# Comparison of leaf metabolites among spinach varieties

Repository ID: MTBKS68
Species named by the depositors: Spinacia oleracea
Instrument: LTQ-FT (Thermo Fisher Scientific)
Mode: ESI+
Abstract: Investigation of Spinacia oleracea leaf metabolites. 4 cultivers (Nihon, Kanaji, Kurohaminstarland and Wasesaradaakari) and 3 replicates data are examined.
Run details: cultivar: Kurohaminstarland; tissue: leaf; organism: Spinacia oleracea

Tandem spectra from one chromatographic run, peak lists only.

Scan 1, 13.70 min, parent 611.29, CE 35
450.21, 100
399.23, 93
449.25, 85
398.18, 67
397.26, 39
579.29, 38
448.27, 30
195.16, 19
437.26, 11
368.10, 11
366.15, 10
196.24, 9
367.19, 9
438.13, 9

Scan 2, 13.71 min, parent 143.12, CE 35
125.15, 100
102.27, 11
122.40, 10
115.26, 3
97.32, 3
101.64, 2

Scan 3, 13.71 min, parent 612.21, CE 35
450.20, 100
399.31, 58
398.29, 45
449.34, 34
400.27, 30
397.33, 29
451.22, 25
579.37, 24
580.29, 24
578.57, 22
448.23, 11
367.27, 10
366.19, 10
195.39, 9

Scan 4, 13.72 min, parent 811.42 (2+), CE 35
736.82, 100
680.48, 59
788.59, 22
737.52, 20
1165.49, 20
722.80, 17
666.14, 13
679.74, 13
793.92, 11
1222.53, 9
728.10, 8
1066.49, 8
1164.49, 7
723.59, 5

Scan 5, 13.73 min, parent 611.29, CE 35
450.16, 100
399.25, 83
449.19, 66
398.17, 60
579.31, 43
397.18, 40
448.18, 18
438.07, 14
195.15, 11
437.12, 9
369.15, 9
594.24, 8
370.14, 8
367.25, 8

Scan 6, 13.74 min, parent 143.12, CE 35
125.12, 100
102.24, 10
97.25, 4
122.76, 3
101.22, 2
115.19, 2
122.04, 2

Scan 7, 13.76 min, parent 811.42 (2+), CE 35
737.00, 100
680.17, 53
736.39, 19
1165.46, 18
788.27, 18
680.94, 16
723.00, 15
666.47, 14
793.49, 10
789.13, 9
1222.46, 9
1164.48, 8
1066.45, 8
1166.47, 7

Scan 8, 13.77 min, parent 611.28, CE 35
450.25, 100
399.24, 73
398.23, 64
449.22, 63
579.33, 35
397.18, 31
448.29, 25
195.11, 14
367.18, 12
438.22, 11
366.25, 11
369.27, 10
578.38, 8
437.14, 7

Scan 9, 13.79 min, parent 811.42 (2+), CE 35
736.73, 100
680.20, 54
737.45, 28
666.38, 23
681.06, 19
722.85, 17
1165.50, 17
788.44, 16
1164.50, 10
1222.54, 9
793.24, 8
728.00, 8
793.95, 7
1066.45, 6

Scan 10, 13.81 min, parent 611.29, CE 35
450.15, 100
399.27, 92
398.24, 67
449.15, 62
579.17, 51
397.24, 34
448.17, 18
195.23, 14
369.24, 11
196.21, 10
438.23, 10
365.26, 10
437.15, 9
367.31, 9

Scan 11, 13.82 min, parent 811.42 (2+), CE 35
736.77, 100
680.18, 49
737.43, 32
788.43, 23
1165.56, 22
666.31, 18
723.03, 13
680.83, 13
793.57, 12
1066.45, 10
1222.46, 10
1164.49, 7
1166.67, 7
728.49, 5

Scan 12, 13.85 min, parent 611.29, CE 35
450.22, 100
399.25, 88
449.15, 76
398.19, 65
397.17, 40
579.24, 38
448.18, 18
195.25, 16
367.25, 13
438.16, 11
366.31, 11
437.14, 11
578.38, 9
370.11, 9

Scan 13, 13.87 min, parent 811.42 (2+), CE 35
736.93, 100
680.37, 45
788.46, 18
666.22, 14
1165.50, 13
722.73, 12
793.64, 10
1222.51, 7
1164.46, 6
1066.35, 6
681.36, 5
666.86, 5
1166.59, 4
995.42, 4

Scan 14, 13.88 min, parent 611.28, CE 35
450.30, 100
399.35, 81
449.23, 81
398.32, 72
579.33, 46
397.18, 40
448.15, 18
195.16, 12
438.26, 12
367.23, 11
437.15, 10
366.17, 9
196.14, 7
236.23, 7

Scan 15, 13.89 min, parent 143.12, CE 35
125.17, 100
102.16, 18
122.38, 9
97.28, 8
101.18, 4
115.20, 4
71.31, 4
120.24, 4
107.27, 3

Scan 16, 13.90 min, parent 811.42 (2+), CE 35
737.09, 100
680.43, 45
736.48, 27
788.43, 18
1165.48, 16
666.08, 16
722.85, 14
793.61, 11
679.79, 11
1066.39, 7
1222.58, 7
728.11, 6
1164.55, 6
995.51, 5

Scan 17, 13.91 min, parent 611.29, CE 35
450.19, 100
399.23, 84
449.19, 69
398.21, 62
579.25, 38
397.20, 31
448.31, 23
438.22, 10
195.17, 8
237.26, 8
368.18, 7
196.23, 7
367.14, 7
369.12, 7

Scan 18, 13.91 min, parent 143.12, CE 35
125.12, 100
102.15, 21
97.30, 6
122.12, 5
115.22, 5
122.89, 4
133.90, 3
120.24, 3
71.34, 3
101.22, 2

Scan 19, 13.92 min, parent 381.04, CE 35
312.93, 100
311.97, 31
213.26, 3

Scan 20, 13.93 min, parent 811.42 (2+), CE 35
736.94, 100
680.23, 44
1165.53, 15
722.92, 14
681.04, 14
788.29, 12
666.19, 11
793.68, 8
736.30, 8
1222.49, 7
789.00, 6
1164.53, 6
728.04, 5
1066.47, 5

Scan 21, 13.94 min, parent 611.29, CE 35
450.20, 100
399.32, 93
449.25, 69
398.25, 68
579.31, 47
397.24, 38
448.22, 21
195.22, 14
438.26, 12
367.22, 10
370.26, 10
369.22, 10
196.19, 9
366.21, 9

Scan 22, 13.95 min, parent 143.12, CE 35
125.24, 100
102.24, 20
122.65, 11
97.30, 7
101.19, 3
71.35, 2
115.22, 2
133.89, 2

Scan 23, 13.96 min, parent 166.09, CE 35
120.21, 100
149.11, 4

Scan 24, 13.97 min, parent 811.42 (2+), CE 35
736.79, 100
680.22, 60
737.45, 33
788.52, 21
723.01, 21
1165.50, 18
666.54, 15
680.97, 12
1164.41, 9
1222.59, 8
1066.49, 7
1166.60, 6
665.89, 5
727.72, 5

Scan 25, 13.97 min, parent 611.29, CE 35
450.19, 100
449.25, 82
399.25, 81
398.26, 72
579.31, 45
397.23, 39
448.15, 20
366.23, 13
195.06, 12
437.19, 11
196.22, 9
367.26, 9
438.23, 9
369.28, 8

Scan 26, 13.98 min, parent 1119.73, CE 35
1075.25, 100

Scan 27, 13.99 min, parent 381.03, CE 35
312.97, 100
311.99, 30
213.23, 3

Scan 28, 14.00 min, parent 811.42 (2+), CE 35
736.72, 100
680.17, 42
737.44, 31
666.35, 23
788.40, 20
1165.47, 17
722.79, 14
680.90, 14
1164.46, 10
793.64, 9
1222.54, 8
728.05, 8
1066.52, 7
1166.48, 4

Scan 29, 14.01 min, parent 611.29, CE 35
450.18, 100
449.18, 74
399.21, 73
398.27, 70
579.25, 41
397.20, 33
448.23, 19
367.33, 13
195.10, 12
438.19, 12
578.55, 11
437.16, 10
366.21, 10
370.26, 10

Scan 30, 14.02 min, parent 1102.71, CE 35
666.26, 100
1084.41, 43
665.17, 36
648.26, 23
647.08, 21
486.21, 18
485.40, 15
1044.40, 10
1074.37, 8
620.48, 7
1085.09, 7
834.90, 6
892.31, 6
602.25, 5

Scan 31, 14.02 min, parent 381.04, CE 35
312.95, 100
312.06, 46
213.23, 2

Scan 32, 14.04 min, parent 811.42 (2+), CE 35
736.76, 100
680.22, 58
737.46, 33
666.26, 19
788.54, 18
1165.52, 17
722.96, 17
680.96, 14
793.83, 11
1164.50, 11
728.42, 7
1222.13, 7
1066.45, 6
1065.57, 5

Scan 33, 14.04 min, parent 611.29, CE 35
450.23, 100
398.25, 78
399.29, 75
449.18, 74
397.28, 33
579.41, 31
448.20, 21
578.78, 17
438.21, 12
437.25, 11
195.09, 11
369.18, 10
367.27, 10
366.18, 8

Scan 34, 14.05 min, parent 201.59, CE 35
183.13, 100
160.07, 38
180.66, 33
159.18, 23
192.38, 22
129.18, 22
184.17, 21
155.07, 19
173.20, 12
130.25, 9
111.23, 9
114.26, 9
177.97, 9
157.22, 8

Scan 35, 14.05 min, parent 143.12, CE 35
125.21, 100
102.09, 19
122.37, 12
97.28, 6
71.30, 3

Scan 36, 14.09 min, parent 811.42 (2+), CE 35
736.90, 100
680.45, 35
788.55, 19
722.77, 15
1165.55, 15
666.17, 13
679.76, 11
1164.63, 7
793.63, 7
1222.58, 7
728.04, 6
1166.56, 6
1066.53, 6
737.88, 5

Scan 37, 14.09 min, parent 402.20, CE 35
252.84, 100
223.01, 33
384.31, 27
295.06, 25
385.00, 18
258.38, 11
356.17, 7
115.26, 6
145.43, 6
343.03, 5
393.87, 4
345.35, 4
283.23, 4
253.54, 3

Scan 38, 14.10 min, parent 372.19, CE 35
354.07, 100
294.88, 85
354.75, 67
325.93, 45
258.94, 44
240.82, 38
210.22, 35
359.00, 35
360.20, 29
306.45, 23
305.73, 21
162.93, 21
350.12, 20
283.32, 20

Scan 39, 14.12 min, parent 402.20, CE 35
252.93, 100
222.92, 27
384.58, 27
294.90, 18
252.04, 10
383.74, 7
258.55, 6
115.19, 4
222.04, 4
259.17, 4
293.62, 3
133.02, 2
382.69, 2

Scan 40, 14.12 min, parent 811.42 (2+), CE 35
736.73, 100
680.21, 56
737.48, 38
788.33, 23
1165.54, 20
666.24, 16
680.91, 16
722.70, 13
1164.58, 11
1066.48, 9
1166.56, 7
1222.59, 7
788.97, 7
728.04, 7

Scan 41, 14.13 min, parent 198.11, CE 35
181.15, 100

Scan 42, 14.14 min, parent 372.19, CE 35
355.01, 100
306.87, 79
296.33, 77
312.33, 75
354.23, 66
247.27, 65
329.24, 64
305.82, 54
283.42, 51
295.21, 41
233.17, 40
297.61, 39
166.35, 38
174.70, 34

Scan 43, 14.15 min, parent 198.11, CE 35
181.16, 100

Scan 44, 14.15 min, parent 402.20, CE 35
252.84, 100
384.55, 27
295.00, 24
223.11, 21
258.62, 11
383.74, 10
222.23, 6
294.33, 3
163.21, 3
251.60, 2

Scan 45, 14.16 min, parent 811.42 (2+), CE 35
737.04, 100
680.12, 55
736.40, 35
1165.54, 19
788.21, 16
680.95, 15
666.18, 14
722.67, 13
793.56, 12
1164.52, 10
1222.44, 8
1066.41, 8
788.97, 7
723.45, 7

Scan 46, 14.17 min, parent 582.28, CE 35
198.16, 100
181.16, 85

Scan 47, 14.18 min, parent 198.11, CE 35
181.16, 100

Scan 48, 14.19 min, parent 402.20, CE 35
252.99, 100
223.03, 36
294.81, 28
384.64, 22
252.16, 17
383.92, 14
258.82, 12
222.35, 5
198.18, 4
115.28, 3
258.07, 3

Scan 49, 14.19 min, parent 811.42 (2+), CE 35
736.72, 100
680.16, 59
737.48, 39
788.49, 31
722.94, 21
1165.46, 19
666.19, 19
680.94, 19
794.03, 11
1164.47, 10
1222.50, 10
1166.48, 8
1066.54, 6
1065.60, 6

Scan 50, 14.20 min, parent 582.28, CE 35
198.09, 100
181.26, 87
570.93, 9
565.10, 4
564.24, 2
531.14, 2
166.04, 2

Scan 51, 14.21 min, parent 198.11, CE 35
181.17, 100

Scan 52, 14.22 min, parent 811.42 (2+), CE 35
736.90, 100
680.51, 45
1165.49, 16
722.95, 14
679.75, 12
788.28, 11
666.25, 11
788.98, 9
793.64, 9
1222.49, 8
1164.57, 8
728.05, 6
1066.50, 6
737.95, 5

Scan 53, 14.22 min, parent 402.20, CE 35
252.99, 100
222.96, 78
384.71, 50
295.17, 36
294.53, 33
383.63, 31
392.92, 29
258.27, 27
378.78, 26
337.22, 18
115.36, 16
321.26, 16
182.53, 14
221.21, 12

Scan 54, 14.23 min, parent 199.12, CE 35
182.15, 100
181.30, 7
83.15, 2

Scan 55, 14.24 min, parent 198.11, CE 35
181.12, 100

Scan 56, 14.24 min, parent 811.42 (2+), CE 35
736.76, 100
680.53, 52
788.47, 29
737.55, 29
1165.52, 19
723.15, 17
666.50, 16
679.80, 11
1164.53, 9
1222.53, 9
794.01, 8
1066.39, 7
793.14, 6
1166.52, 5

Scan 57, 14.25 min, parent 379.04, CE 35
310.96, 100
309.98, 34

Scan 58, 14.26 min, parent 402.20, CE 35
253.08, 100
295.10, 77
223.10, 73
384.30, 51
222.28, 49
378.63, 41
252.37, 40
294.47, 29
258.68, 22
321.29, 21
384.96, 20
392.75, 19
379.49, 19
115.10, 18

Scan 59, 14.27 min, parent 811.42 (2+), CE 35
736.76, 100
680.23, 56
737.43, 27
1165.46, 21
788.51, 21
681.07, 18
666.62, 17
722.96, 16
793.67, 13
1066.40, 10
1164.46, 8
1166.53, 7
1222.46, 7
665.72, 5

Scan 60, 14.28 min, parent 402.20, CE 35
252.99, 100
222.88, 60
295.02, 53
384.43, 44
252.36, 21
132.99, 14
258.23, 13
379.12, 13
359.40, 11
221.97, 10
385.26, 10
115.29, 7
258.99, 7
293.81, 6
